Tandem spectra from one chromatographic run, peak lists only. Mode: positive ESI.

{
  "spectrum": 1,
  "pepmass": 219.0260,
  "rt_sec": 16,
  "data": {"219.026": 100, "104.106": 85, "156.886": 41, "149.989": 4, "158.884": 4}
}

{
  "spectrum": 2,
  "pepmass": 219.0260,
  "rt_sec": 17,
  "data": {"219.027": 100, "104.105": 45, "132.075": 10, "116.072": 9, "158.820": 6, "104.067": 6, "84.960": 6, "217.201": 6, "136.938": 5, "156.888": 5, "201.098": 4, "118.085": 4}
}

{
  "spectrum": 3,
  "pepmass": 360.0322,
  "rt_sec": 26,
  "data": {"360.033": 100, "152.055": 36, "165.057": 31, "182.081": 22, "84.050": 17, "318.007": 16, "135.033": 14, "175.111": 14, "184.075": 12, "198.034": 11, "225.047": 10, "189.069": 9, "182.056": 8, "150.061": 8, "300.934": 8, "97.026": 8, "145.048": 8, "158.015": 8, "317.001": 8, "199.987": 7, "200.121": 7, "209.983": 7, "163.073": 7, "214.958": 7, "292.130": 7, "140.905": 6, "337.203": 6, "184.963": 6}
}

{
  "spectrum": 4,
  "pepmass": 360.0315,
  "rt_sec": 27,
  "data": {"360.030": 100, "152.056": 65, "137.043": 17, "137.076": 17, "184.075": 16, "124.009": 14, "266.988": 13, "119.046": 11, "133.052": 10, "256.951": 9, "81.069": 9, "215.007": 9, "123.053": 9, "177.033": 8, "140.016": 7, "320.154": 7, "136.058": 7, "165.058": 7, "309.062": 7, "174.971": 6, "281.953": 6, "345.135": 6, "348.068": 5}
}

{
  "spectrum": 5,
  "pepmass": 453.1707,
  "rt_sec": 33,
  "data": {"322.075": 100, "132.102": 91, "137.045": 31, "258.057": 28, "240.050": 27, "304.067": 22, "286.050": 19, "194.044": 19, "212.054": 19, "276.072": 16, "84.043": 14, "269.090": 12, "133.105": 11, "166.046": 10, "86.094": 8, "174.042": 7, "222.041": 7, "324.089": 6, "138.043": 6, "313.013": 6, "323.084": 6, "436.031": 6, "147.073": 5, "305.090": 5, "152.034": 5, "280.075": 5, "132.068": 5, "176.027": 5}
}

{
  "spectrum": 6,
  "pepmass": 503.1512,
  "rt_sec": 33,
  "data": {"182.080": 100, "165.055": 50, "322.076": 48, "136.074": 39, "304.066": 22, "123.045": 21, "183.082": 20, "194.043": 14, "184.069": 12, "286.051": 8, "176.034": 7, "119.048": 7, "130.048": 7, "222.039": 6, "362.061": 6, "258.059": 6, "323.081": 6, "364.081": 5, "370.991": 5, "240.050": 5, "276.067": 5, "182.037": 4, "241.052": 4, "166.052": 4, "212.050": 4, "159.972": 4, "287.061": 3, "440.021": 3}
}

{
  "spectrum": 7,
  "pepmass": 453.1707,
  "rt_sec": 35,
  "data": {"322.078": 100, "132.101": 67, "258.060": 25, "286.057": 22, "240.051": 22, "194.044": 21, "304.068": 20, "276.067": 18, "212.054": 15, "86.095": 15, "130.051": 11, "323.082": 10, "222.037": 10, "269.088": 9, "137.045": 8, "156.024": 6, "268.039": 6, "168.063": 5, "230.076": 5, "214.066": 4, "176.035": 4, "148.061": 4, "194.009": 4, "133.099": 4, "285.900": 3, "150.054": 3, "447.988": 3, "196.049": 3}
}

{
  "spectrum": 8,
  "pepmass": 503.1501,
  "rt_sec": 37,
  "data": {"182.081": 100, "322.074": 62, "165.055": 30, "194.044": 21, "212.056": 21, "148.059": 19, "378.041": 17, "304.066": 16, "136.074": 15, "286.056": 14, "316.037": 13, "138.014": 11, "130.052": 11, "258.060": 10, "222.032": 9, "360.017": 9, "395.992": 8, "306.105": 8, "372.039": 8, "304.117": 8, "269.016": 7, "142.024": 7, "196.007": 7, "169.014": 6, "307.102": 6, "334.063": 6, "252.019": 6, "131.035": 6}
}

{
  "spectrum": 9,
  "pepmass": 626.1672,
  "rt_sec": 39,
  "data": {"305.097": 100, "148.060": 59, "322.073": 49, "613.158": 23, "623.037": 17, "306.099": 15, "212.054": 15, "130.044": 12, "258.059": 12, "231.043": 9, "287.091": 9, "355.073": 8, "158.043": 8, "149.063": 7, "323.075": 7, "327.083": 7, "170.050": 6, "486.029": 6, "304.059": 5, "624.015": 5, "286.057": 5, "394.008": 5, "185.053": 5, "241.079": 5, "148.033": 5, "307.092": 5, "248.001": 5, "308.096": 5}
}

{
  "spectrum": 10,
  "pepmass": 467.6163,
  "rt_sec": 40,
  "data": {"322.074": 100, "231.043": 92, "130.049": 55, "240.049": 51, "276.070": 47, "212.057": 36, "258.059": 35, "177.031": 29, "286.056": 28, "194.046": 26, "355.073": 21, "409.086": 20, "235.015": 18, "232.043": 17, "213.055": 16, "131.052": 15, "155.078": 15, "176.033": 13, "102.056": 12, "195.048": 12, "394.008": 10, "288.061": 10, "153.035": 10, "181.061": 10, "185.036": 10, "307.080": 9, "246.012": 8, "253.068": 8}
}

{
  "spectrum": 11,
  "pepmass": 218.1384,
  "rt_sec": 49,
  "data": {"218.136": 100, "85.027": 44, "195.014": 27, "177.006": 13, "174.992": 12, "86.031": 12, "131.970": 12, "98.977": 10, "159.063": 9, "173.975": 9, "133.014": 8, "174.973": 7, "176.018": 7, "130.999": 7, "176.984": 7, "212.150": 7, "144.090": 6, "116.984": 6, "181.025": 6, "165.910": 6, "144.952": 5, "175.119": 5, "175.989": 5, "171.962": 5, "199.103": 5, "143.999": 5, "102.020": 5, "153.057": 5}
}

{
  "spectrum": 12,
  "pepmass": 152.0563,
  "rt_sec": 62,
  "data": {"152.054": 100, "110.033": 13, "132.958": 13, "150.022": 8, "135.026": 8, "89.048": 7, "136.029": 6}
}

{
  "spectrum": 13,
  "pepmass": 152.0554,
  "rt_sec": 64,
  "data": {"152.057": 100, "135.032": 30, "100.945": 8, "110.033": 6, "130.999": 6, "104.010": 5, "110.978": 5, "138.018": 5, "128.015": 4, "89.058": 4}
}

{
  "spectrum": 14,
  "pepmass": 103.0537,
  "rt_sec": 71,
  "data": {"103.053": 100, "77.038": 12, "85.029": 11}
}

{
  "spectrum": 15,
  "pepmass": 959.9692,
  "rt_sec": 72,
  "data": {"957.990": 100, "922.013": 38, "356.893": 28, "496.786": 26, "671.971": 26, "278.978": 22, "152.056": 21, "629.852": 20, "603.024": 19, "524.507": 19, "640.506": 19, "689.071": 19, "522.857": 18, "575.833": 18, "355.911": 17, "567.990": 17, "166.089": 16, "244.952": 16, "492.976": 16, "306.082": 16, "355.061": 16, "454.799": 16, "675.848": 16, "787.927": 16, "175.046": 15, "519.965": 15, "564.723": 15, "648.976": 15}
}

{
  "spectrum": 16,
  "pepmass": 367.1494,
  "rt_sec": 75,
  "data": {"367.152": 100, "247.109": 28, "349.146": 22, "230.075": 20, "160.082": 16, "170.063": 15, "202.086": 14, "334.108": 13, "296.100": 12, "156.078": 11, "350.115": 11, "276.122": 10, "254.086": 10, "259.105": 9, "130.060": 9, "172.070": 9, "186.075": 9, "182.064": 8, "294.145": 8, "333.083": 8, "132.079": 8, "234.988": 8, "183.070": 8, "258.109": 8, "272.053": 8, "127.038": 7, "171.057": 7, "212.070": 7}
}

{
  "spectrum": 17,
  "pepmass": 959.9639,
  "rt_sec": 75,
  "data": {"959.966": 100, "957.994": 36, "557.890": 15, "922.008": 14, "737.695": 12, "692.279": 11, "825.949": 11, "859.231": 11, "188.068": 10, "840.228": 10, "493.923": 9, "851.693": 9, "136.040": 8, "478.060": 8, "391.838": 7, "537.852": 7, "565.914": 7, "862.968": 7, "922.628": 7, "470.923": 7, "561.826": 7, "653.825": 7, "663.476": 7, "565.966": 6, "773.952": 6, "412.132": 6, "487.918": 6, "694.945": 6}
}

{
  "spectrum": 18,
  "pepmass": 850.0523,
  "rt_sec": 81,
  "data": {"808.003": 100, "850.043": 33, "809.000": 12, "563.963": 10, "543.971": 9, "675.990": 8, "694.013": 6, "520.905": 6, "762.875": 5, "807.837": 5, "619.417": 5, "150.967": 5, "299.943": 5, "545.925": 5, "808.888": 4, "631.399": 4, "319.926": 4, "460.985": 4, "561.961": 4, "588.989": 4, "155.965": 4, "605.621": 4, "175.984": 4, "187.973": 4, "245.936": 4, "750.344": 4, "523.954": 3, "808.946": 3}
}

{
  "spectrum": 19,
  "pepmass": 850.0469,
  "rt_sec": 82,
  "data": {"808.000": 100, "850.050": 22, "809.006": 16, "675.976": 12, "563.977": 9, "431.949": 7, "543.954": 7, "807.891": 6, "175.990": 5, "471.970": 5, "810.005": 5, "241.946": 4, "258.964": 4, "557.989": 4, "299.922": 4, "661.020": 4, "523.948": 4, "739.808": 4, "597.911": 3, "604.828": 3, "327.982": 3, "386.207": 3, "641.779": 3, "679.187": 3, "725.838": 3, "807.931": 3}
}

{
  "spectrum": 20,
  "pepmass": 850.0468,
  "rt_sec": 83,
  "data": {"808.000": 100, "850.046": 42, "809.004": 19, "675.980": 16, "563.961": 7, "179.063": 4, "801.823": 4, "337.953": 4, "252.074": 4, "234.069": 4, "531.942": 4, "276.966": 3, "236.955": 3, "407.810": 3, "454.949": 3, "671.893": 3, "735.809": 3, "227.929": 3, "246.920": 3, "256.961": 3, "677.925": 3}
}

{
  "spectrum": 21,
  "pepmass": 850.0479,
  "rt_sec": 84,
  "data": {"808.000": 100, "850.041": 27, "809.003": 19, "807.924": 13, "655.976": 9, "675.978": 9, "543.956": 7, "694.005": 7, "265.079": 6, "409.000": 6, "809.822": 6, "533.389": 6, "656.910": 6, "737.599": 6, "340.931": 6, "507.934": 5, "676.977": 5, "418.987": 5, "491.367": 5, "704.046": 5, "495.169": 5, "808.862": 5, "247.923": 4, "563.981": 4, "675.897": 4, "319.930": 4, "187.069": 4, "411.943": 4}
}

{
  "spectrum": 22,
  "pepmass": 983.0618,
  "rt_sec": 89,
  "data": {"922.008": 100, "923.018": 32, "921.907": 12, "163.060": 11, "325.124": 10, "547.990": 9, "688.298": 8, "820.637": 8, "126.055": 7, "275.061": 7, "668.451": 7, "777.831": 7, "539.897": 6, "568.203": 6, "686.172": 6, "980.279": 6, "981.082": 6, "653.612": 6, "733.892": 6, "739.577": 6, "526.035": 5, "790.988": 5, "139.964": 5, "709.760": 5, "770.000": 5, "808.368": 5, "960.416": 5, "664.016": 5}
}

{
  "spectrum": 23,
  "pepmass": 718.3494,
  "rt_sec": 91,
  "data": {"718.350": 100, "129.103": 16, "257.195": 7, "594.320": 6, "252.074": 6, "611.310": 5, "230.155": 5, "234.060": 5, "231.059": 5, "611.790": 4, "651.839": 4, "239.150": 4, "241.083": 4, "341.181": 4, "328.228": 4, "652.799": 3, "212.136": 3, "189.050": 3, "249.074": 3, "258.173": 3, "590.925": 3, "704.523": 3, "491.027": 3, "666.185": 3, "562.333": 3, "187.102": 3, "188.057": 3, "327.161": 3}
}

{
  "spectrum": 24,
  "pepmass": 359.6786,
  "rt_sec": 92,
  "data": {"88.038": 100, "129.101": 69, "84.079": 44, "134.043": 34, "240.135": 19, "189.086": 13, "203.101": 13, "168.108": 13, "344.169": 13, "354.844": 13, "343.682": 13, "328.926": 12, "283.136": 11, "102.056": 11, "335.348": 10, "239.145": 10, "339.171": 10, "101.067": 9, "308.670": 9, "312.006": 9, "316.850": 9, "177.098": 9, "215.097": 8, "258.152": 8, "350.167": 8}
}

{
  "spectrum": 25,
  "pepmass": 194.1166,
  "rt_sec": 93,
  "data": {"194.119": 100, "171.989": 53, "132.957": 15, "135.034": 13, "170.964": 11, "133.092": 9, "134.968": 8, "87.093": 8, "107.049": 8, "146.968": 7, "175.123": 7, "130.962": 6, "153.975": 6, "176.994": 6, "132.928": 6, "177.033": 6, "127.994": 5}
}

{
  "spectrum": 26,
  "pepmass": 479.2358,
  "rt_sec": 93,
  "data": {"479.237": 100, "129.101": 14, "473.237": 8, "134.042": 7, "464.080": 5, "240.131": 5, "252.071": 4, "435.223": 3, "249.070": 3, "473.899": 3, "473.566": 3, "477.565": 3, "232.096": 3, "213.090": 3, "257.197": 3, "84.084": 3, "249.056": 2, "148.053": 2, "152.054": 2, "215.103": 2, "417.236": 2, "264.032": 2, "240.105": 2, "394.222": 2, "217.084": 2, "283.147": 2, "456.197": 2, "249.105": 2}
}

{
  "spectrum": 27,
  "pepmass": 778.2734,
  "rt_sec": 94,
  "data": {"778.277": 100, "252.071": 36, "259.092": 34, "464.082": 30, "244.092": 26, "502.177": 26, "241.086": 23, "187.074": 22, "172.070": 21, "631.227": 21, "226.079": 15, "310.099": 15, "213.084": 15, "372.154": 15, "345.134": 13, "159.075": 13, "136.064": 13, "181.063": 12, "373.137": 11, "736.065": 11, "102.055": 11, "503.210": 10, "298.105": 10, "355.133": 10, "370.126": 10, "465.072": 10, "501.184": 9, "614.215": 9}
}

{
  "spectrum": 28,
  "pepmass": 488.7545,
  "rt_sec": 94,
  "data": {"488.758": 100, "486.065": 62, "487.065": 33, "274.052": 27, "464.072": 25, "252.069": 24, "480.244": 23, "479.758": 18, "86.098": 12, "465.079": 12, "167.082": 11, "486.250": 11, "314.121": 11, "462.908": 11, "428.723": 10, "162.076": 10, "275.048": 10, "129.102": 10, "453.869": 9, "274.973": 9, "457.242": 9, "328.164": 9, "383.746": 9, "451.691": 9, "212.103": 8, "358.253": 8, "430.165": 8, "480.724": 8}
}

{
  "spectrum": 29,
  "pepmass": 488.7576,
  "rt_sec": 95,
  "data": {"488.757": 100, "129.103": 67, "486.058": 64, "274.056": 39, "428.239": 27, "454.171": 27, "186.088": 23, "230.113": 23, "86.096": 23, "253.074": 22, "403.972": 20, "482.564": 20, "136.059": 19, "226.153": 19, "313.975": 19, "479.738": 19, "487.059": 19, "159.079": 19, "196.093": 19, "463.021": 19, "183.077": 18, "438.749": 18, "486.211": 18, "110.076": 17, "137.062": 17, "478.967": 17, "112.078": 17, "152.060": 17}
}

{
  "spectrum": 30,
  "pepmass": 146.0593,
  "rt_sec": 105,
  "data": {"146.058": 100, "118.063": 73, "119.068": 16, "98.977": 7, "122.019": 7, "127.040": 6, "130.084": 6, "130.050": 6, "120.064": 5, "117.058": 5, "134.973": 4, "121.963": 4, "117.926": 3, "91.052": 3}
}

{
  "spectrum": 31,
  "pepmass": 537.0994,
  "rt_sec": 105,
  "data": {"136.062": 100, "507.997": 73, "537.102": 56, "428.032": 45, "129.103": 39, "534.913": 32, "535.259": 27, "491.519": 24, "437.130": 21, "205.097": 21, "157.057": 19, "496.547": 19, "120.079": 19, "534.768": 18, "364.732": 18, "505.697": 17, "132.089": 17, "231.043": 16, "440.315": 16, "225.126": 16, "365.186": 16, "175.103": 15, "259.094": 15, "411.322": 15, "472.562": 15, "493.776": 15, "529.916": 15, "187.075": 14}
}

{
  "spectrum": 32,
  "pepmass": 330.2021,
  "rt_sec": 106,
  "data": {"217.118": 100, "330.202": 78, "201.081": 46, "86.098": 36, "129.096": 35, "116.071": 32, "84.043": 27, "322.847": 27, "227.173": 25, "171.113": 24, "186.977": 24, "102.061": 20, "199.115": 19, "325.856": 18, "184.064": 18, "321.200": 16, "144.119": 16, "162.108": 16, "276.163": 16, "309.123": 16, "328.696": 15, "132.013": 14, "98.975": 14, "240.134": 14, "257.087": 14, "264.171": 14, "163.088": 13, "214.124": 13}
}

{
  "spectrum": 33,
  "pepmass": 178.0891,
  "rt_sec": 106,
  "data": {"178.092": 100, "161.066": 30, "104.052": 13, "98.987": 11, "105.058": 11, "98.973": 9, "115.978": 9, "131.030": 8, "134.999": 7, "133.064": 7, "116.984": 6}
}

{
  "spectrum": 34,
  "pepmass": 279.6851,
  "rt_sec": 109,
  "data": {"175.118": 100, "149.024": 98, "166.087": 96, "208.019": 95, "148.113": 77, "235.109": 71, "176.999": 66, "162.093": 64, "186.081": 64, "205.009": 61, "121.074": 57, "206.158": 57, "88.040": 54, "133.084": 54, "266.176": 54, "183.018": 52, "183.118": 52, "219.119": 52, "262.896": 52, "138.070": 50, "115.047": 48, "183.144": 48, "193.116": 48, "197.149": 48, "157.096": 46, "240.173": 46, "159.099": 45, "253.148": 45}
}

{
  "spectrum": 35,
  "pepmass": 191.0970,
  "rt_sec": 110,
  "data": {"136.061": 100, "86.095": 38, "121.083": 12, "155.104": 9, "146.995": 9, "169.020": 9, "162.055": 8, "117.067": 7, "139.985": 7, "137.066": 7, "161.065": 7, "162.029": 7, "166.001": 6, "167.932": 6, "191.094": 5}
}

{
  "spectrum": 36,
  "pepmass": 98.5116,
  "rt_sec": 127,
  "data": {"96.010": 100, "87.004": 79, "86.007": 16}
}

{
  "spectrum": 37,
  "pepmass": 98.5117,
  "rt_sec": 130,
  "data": {"87.003": 100, "96.009": 78, "76.999": 14, "86.008": 13, "82.997": 12, "77.999": 11}
}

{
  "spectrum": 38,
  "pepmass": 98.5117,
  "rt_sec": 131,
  "data": {"98.511": 100, "96.009": 90, "87.002": 22, "89.513": 14, "95.508": 11}
}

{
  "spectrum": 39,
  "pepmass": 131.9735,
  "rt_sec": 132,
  "data": {"103.054": 100, "91.053": 94, "131.970": 66, "86.100": 60, "113.966": 52, "85.945": 44, "100.942": 27}
}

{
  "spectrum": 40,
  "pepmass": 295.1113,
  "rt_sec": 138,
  "data": {"295.110": 100, "166.083": 29, "206.067": 10, "249.104": 9, "102.036": 7, "120.075": 7, "192.102": 6, "141.073": 5, "167.068": 5, "85.009": 5, "293.192": 5, "279.133": 4, "278.054": 4, "205.987": 3, "229.982": 3, "227.039": 3, "266.102": 3, "151.934": 2, "146.091": 2, "165.023": 2, "253.052": 2}
}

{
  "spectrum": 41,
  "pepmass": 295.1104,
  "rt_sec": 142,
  "data": {"295.111": 100, "192.098": 23, "120.080": 22, "125.032": 13, "173.080": 12, "275.081": 11, "219.050": 11, "85.010": 10, "147.060": 10, "137.079": 10, "229.021": 10, "240.245": 10, "131.006": 9, "274.087": 9, "293.188": 9, "251.098": 8, "123.075": 8, "166.089": 8, "247.035": 8, "221.102": 7, "225.011": 4}
}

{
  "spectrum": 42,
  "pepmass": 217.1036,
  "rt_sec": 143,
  "data": {"217.103": 100, "128.990": 16, "114.126": 14, "201.099": 12, "172.117": 11, "174.979": 11, "210.990": 9, "142.954": 9, "146.106": 9, "132.957": 8, "98.976": 7, "174.946": 5}
}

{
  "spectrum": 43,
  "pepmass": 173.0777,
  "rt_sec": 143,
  "data": {"173.078": 100, "149.939": 22, "134.038": 12, "150.010": 12, "151.942": 10, "84.052": 10, "167.905": 9, "119.013": 9, "156.990": 9, "131.922": 8, "154.985": 8, "90.949": 7, "147.062": 7, "155.972": 7, "149.096": 7, "152.077": 5, "168.955": 5}
}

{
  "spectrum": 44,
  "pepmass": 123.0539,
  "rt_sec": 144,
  "data": {"123.053": 100, "105.009": 4}
}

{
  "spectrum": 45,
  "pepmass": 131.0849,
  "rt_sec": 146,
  "data": {"131.084": 100, "91.053": 14, "113.963": 12, "129.067": 8, "86.096": 8, "90.059": 6, "108.038": 6, "116.985": 5, "119.013": 5, "113.037": 5}
}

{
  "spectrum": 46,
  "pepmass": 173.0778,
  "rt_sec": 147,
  "data": {"173.079": 100, "155.974": 17, "131.952": 12, "149.942": 12, "143.085": 9, "117.074": 8, "125.962": 8, "132.005": 8, "133.059": 8, "90.942": 7, "141.042": 6, "131.930": 5, "150.136": 4, "150.114": 3}
}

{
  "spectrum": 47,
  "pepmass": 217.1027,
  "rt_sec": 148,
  "data": {"217.103": 100, "150.972": 23, "131.007": 12, "82.079": 11, "74.930": 11, "193.977": 9, "109.024": 8, "199.186": 8, "117.071": 7, "194.990": 7, "192.979": 4}
}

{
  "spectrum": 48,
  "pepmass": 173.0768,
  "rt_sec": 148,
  "data": {"173.077": 100, "131.927": 29, "155.978": 22, "129.999": 14, "87.044": 12, "168.970": 11, "137.989": 9, "149.938": 8, "131.950": 8, "131.972": 6}
}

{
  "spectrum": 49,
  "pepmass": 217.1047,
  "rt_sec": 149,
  "data": {"217.104": 100, "132.955": 16, "133.966": 15, "190.983": 12, "213.001": 11, "145.098": 10, "151.932": 9, "151.971": 9, "158.015": 9, "152.930": 8, "173.980": 8, "191.993": 6}
}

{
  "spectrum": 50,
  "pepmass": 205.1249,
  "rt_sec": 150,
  "data": {"205.125": 100, "178.119": 13, "103.025": 11, "165.108": 10, "165.060": 10, "169.012": 9, "188.074": 9, "163.103": 9, "183.970": 9, "178.020": 8, "151.030": 7, "199.009": 6, "121.030": 5}
}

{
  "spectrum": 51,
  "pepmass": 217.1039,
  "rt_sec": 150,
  "data": {"217.104": 100, "150.969": 15, "192.986": 14, "80.948": 10, "172.119": 9, "202.996": 9, "183.015": 8, "129.993": 7, "159.027": 7, "173.063": 6, "210.975": 5, "133.914": 5}
}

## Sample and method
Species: Mus musculus
MS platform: Bruker impact HD (Q-TOF)
Preparation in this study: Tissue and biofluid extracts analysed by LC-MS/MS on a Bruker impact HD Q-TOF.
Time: embryonic day 17.5
Study: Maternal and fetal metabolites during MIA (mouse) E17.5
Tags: Microbiome, pregnancy, fetomaternal
